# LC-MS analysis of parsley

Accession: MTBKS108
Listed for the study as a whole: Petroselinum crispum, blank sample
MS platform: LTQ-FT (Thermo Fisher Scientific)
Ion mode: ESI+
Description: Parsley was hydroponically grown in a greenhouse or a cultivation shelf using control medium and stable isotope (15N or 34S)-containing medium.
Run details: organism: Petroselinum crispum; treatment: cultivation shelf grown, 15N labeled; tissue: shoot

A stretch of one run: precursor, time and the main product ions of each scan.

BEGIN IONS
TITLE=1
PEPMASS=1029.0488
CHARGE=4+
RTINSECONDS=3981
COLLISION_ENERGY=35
984.291 100
982.315 91
1250.516 83
1074.204 79
1282.521 74
902.972 71
842.865 70
958.478 68
1776.371 62
1207.080 56
1010.822 50
968.263 47
1068.281 47
1099.757 44
END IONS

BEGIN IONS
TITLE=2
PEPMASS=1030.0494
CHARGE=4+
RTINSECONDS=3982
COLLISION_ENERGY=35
1169.136 100
983.572 94
1075.858 77
889.401 74
1263.355 64
982.651 56
925.366 47
1132.237 36
1168.217 36
890.340 34
1016.874 26
1262.486 25
969.718 21
1213.372 20
END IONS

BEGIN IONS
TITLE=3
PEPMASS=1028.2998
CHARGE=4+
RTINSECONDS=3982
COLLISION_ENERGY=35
915.700 100
1015.828 44
959.908 38
968.801 38
1009.863 34
884.903 32
729.209 30
469.326 24
1122.841 24
END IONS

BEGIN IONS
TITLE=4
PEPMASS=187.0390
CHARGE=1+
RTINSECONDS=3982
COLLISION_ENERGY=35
142.989 100
114.997 23
159.084 13
131.028 13
END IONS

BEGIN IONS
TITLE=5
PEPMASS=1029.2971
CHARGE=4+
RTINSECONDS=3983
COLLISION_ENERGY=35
1168.742 100
1205.689 42
1167.950 40
1212.111 37
1282.465 34
889.545 30
924.972 29
888.337 29
1075.149 27
1010.849 24
982.328 23
1233.262 22
1039.317 22
775.405 21
END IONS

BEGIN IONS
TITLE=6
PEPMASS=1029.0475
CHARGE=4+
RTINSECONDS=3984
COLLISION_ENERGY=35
1168.318 100
1212.272 75
1757.473 69
984.039 69
1013.261 61
1091.659 58
982.204 58
1017.878 54
685.729 48
1137.884 42
1262.193 42
881.523 42
868.085 39
404.353 39
END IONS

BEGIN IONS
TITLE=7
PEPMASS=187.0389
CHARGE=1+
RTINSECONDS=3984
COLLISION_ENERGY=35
187.040 100
143.015 44
115.044 10
159.114 6
131.041 6
END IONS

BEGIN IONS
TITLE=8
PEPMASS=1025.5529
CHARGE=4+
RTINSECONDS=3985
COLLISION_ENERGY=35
1118.340 100
931.707 34
1117.492 32
1203.554 29
1204.505 24
800.711 23
1285.197 22
1046.612 20
1147.191 20
1108.254 20
1240.180 20
1301.982 18
1260.415 18
965.313 17
END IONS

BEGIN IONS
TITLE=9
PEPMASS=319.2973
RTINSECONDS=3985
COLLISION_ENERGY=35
301.291 100
283.342 45
265.294 5
END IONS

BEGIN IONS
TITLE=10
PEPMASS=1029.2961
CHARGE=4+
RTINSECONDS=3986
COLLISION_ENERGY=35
1168.048 100
1132.339 73
1197.581 58
1013.349 53
888.533 48
1139.441 46
960.576 46
999.809 42
1074.946 37
1226.942 37
1003.585 36
1211.594 36
1017.068 34
925.723 32
END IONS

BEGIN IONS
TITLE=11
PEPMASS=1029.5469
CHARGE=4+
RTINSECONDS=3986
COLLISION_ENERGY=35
982.368 100
1168.094 67
1262.745 48
1075.855 44
889.638 40
1074.878 38
1168.870 36
1009.592 25
786.446 23
888.582 20
1197.080 20
1132.016 20
1282.505 18
775.103 18
END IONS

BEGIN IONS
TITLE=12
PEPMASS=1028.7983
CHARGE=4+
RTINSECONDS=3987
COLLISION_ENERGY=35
917.153 100
1198.760 78
1167.442 76
775.179 54
1194.710 50
1382.958 50
1138.375 46
1432.452 44
1223.893 42
865.220 42
646.746 42
1017.106 41
980.065 39
674.122 38
END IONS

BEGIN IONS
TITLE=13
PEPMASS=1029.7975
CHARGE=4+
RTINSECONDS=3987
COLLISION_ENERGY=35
1168.739 100
982.283 56
889.452 46
1075.451 42
1263.057 27
1282.638 23
775.805 23
983.276 21
1197.448 21
1132.415 15
1212.261 14
1281.913 13
1133.249 11
786.471 11
END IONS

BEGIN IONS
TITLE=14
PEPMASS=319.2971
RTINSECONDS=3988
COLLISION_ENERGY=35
301.273 100
283.350 43
265.310 5
END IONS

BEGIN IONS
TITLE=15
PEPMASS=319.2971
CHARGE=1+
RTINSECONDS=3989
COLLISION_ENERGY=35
301.271 100
283.319 44
265.235 4
END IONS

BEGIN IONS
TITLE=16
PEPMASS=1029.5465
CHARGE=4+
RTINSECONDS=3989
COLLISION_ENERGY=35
1168.243 100
889.778 87
1168.993 87
1075.423 84
1013.040 75
1132.174 66
982.226 62
888.918 53
1383.730 46
983.233 44
1262.577 43
1197.760 41
1141.406 37
1225.612 36
END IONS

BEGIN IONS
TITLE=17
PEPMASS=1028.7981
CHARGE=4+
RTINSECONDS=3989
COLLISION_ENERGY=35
1226.419 100
996.689 98
830.530 70
1266.551 61
908.965 61
1383.284 61
979.583 59
1083.296 50
858.034 48
1140.769 44
967.307 44
889.672 42
1228.079 42
1149.783 40
END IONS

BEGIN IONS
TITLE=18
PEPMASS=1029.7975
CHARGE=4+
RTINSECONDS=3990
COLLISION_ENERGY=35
982.609 100
1168.968 88
890.181 37
1282.633 36
1197.498 28
1075.076 27
967.853 27
1075.931 27
1262.616 25
889.311 24
1283.510 23
925.852 23
824.606 21
1132.634 21
END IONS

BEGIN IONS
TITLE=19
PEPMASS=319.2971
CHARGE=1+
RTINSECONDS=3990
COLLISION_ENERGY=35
301.307 100
283.330 42
302.286 31
284.310 13
END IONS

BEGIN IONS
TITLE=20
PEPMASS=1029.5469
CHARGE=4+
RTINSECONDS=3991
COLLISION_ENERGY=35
1168.771 100
1168.118 71
889.188 60
1091.076 58
1226.948 57
1013.306 43
982.743 43
916.131 37
1091.967 36
966.150 34
1205.822 33
1228.652 33
1132.434 32
1197.177 31
END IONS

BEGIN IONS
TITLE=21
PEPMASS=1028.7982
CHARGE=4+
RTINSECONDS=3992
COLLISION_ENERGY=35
1012.876 100
1383.179 82
1227.929 65
1091.837 61
1383.836 44
923.178 43
1017.493 42
922.268 39
965.529 32
1292.210 31
1274.688 27
1276.739 26
901.363 24
820.539 23
END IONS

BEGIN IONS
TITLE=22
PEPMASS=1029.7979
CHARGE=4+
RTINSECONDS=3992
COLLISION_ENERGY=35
1168.776 100
982.405 60
889.308 47
1075.259 44
1282.728 43
1075.998 39
1197.967 39
1262.735 37
1168.018 37
1013.306 35
1227.677 25
1092.310 24
1132.578 23
983.099 23
END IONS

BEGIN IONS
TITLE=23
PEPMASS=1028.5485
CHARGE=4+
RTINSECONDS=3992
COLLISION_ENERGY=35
1091.611 100
1383.760 98
1131.679 70
1195.447 69
1012.594 60
1432.487 60
1072.136 60
673.031 56
966.007 56
1334.996 53
1421.865 51
1101.834 49
1409.987 49
927.714 44
END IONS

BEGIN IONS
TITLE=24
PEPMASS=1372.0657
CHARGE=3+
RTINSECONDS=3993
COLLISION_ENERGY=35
1212.206 100
1818.164 80
1817.319 74
1262.043 33
1262.961 30
1667.715 29
1245.853 21
1868.822 12
1816.542 11
1197.539 11
1233.548 11
1246.536 11
1206.156 10
1477.130 10
END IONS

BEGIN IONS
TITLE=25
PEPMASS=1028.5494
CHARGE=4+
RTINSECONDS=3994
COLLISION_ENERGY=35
1012.528 100
1091.605 82
558.036 80
1227.183 65
599.851 59
1383.881 47
956.679 43
966.446 43
489.869 43
1017.212 40
1141.385 39
964.608 38
982.605 38
1267.800 37
END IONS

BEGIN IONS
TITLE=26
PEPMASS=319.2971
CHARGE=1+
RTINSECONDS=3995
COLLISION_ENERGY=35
301.313 100
283.313 41
302.279 24
284.322 11
END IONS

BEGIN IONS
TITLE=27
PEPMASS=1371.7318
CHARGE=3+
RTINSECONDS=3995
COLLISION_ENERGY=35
1211.942 100
1817.652 89
1816.871 61
1262.539 41
1261.731 21
1667.644 18
1246.180 18
1666.735 15
1420.049 14
1245.489 14
1816.161 14
1319.382 11
1318.396 10
1477.586 10
END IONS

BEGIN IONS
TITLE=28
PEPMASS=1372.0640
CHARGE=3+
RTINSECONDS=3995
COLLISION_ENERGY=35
1212.236 100
1817.409 95
1818.311 60
1262.516 42
1246.391 23
1667.650 21
1211.466 19
1319.720 17
1816.593 15
1261.695 15
1420.292 14
1263.429 13
1868.701 12
1245.657 12
END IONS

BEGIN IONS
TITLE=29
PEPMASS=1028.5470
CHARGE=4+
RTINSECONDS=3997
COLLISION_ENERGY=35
1017.303 100
1012.620 74
830.550 60
1141.663 58
1008.426 54
1091.359 53
966.771 50
965.521 47
1383.326 41
1166.981 40
1199.002 36
941.639 34
1227.113 31
975.832 29
END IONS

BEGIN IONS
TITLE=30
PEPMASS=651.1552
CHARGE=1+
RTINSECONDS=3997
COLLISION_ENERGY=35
271.097 100
519.193 61
565.276 6
433.138 5
475.221 4
403.230 3
633.229 3
632.416 2
END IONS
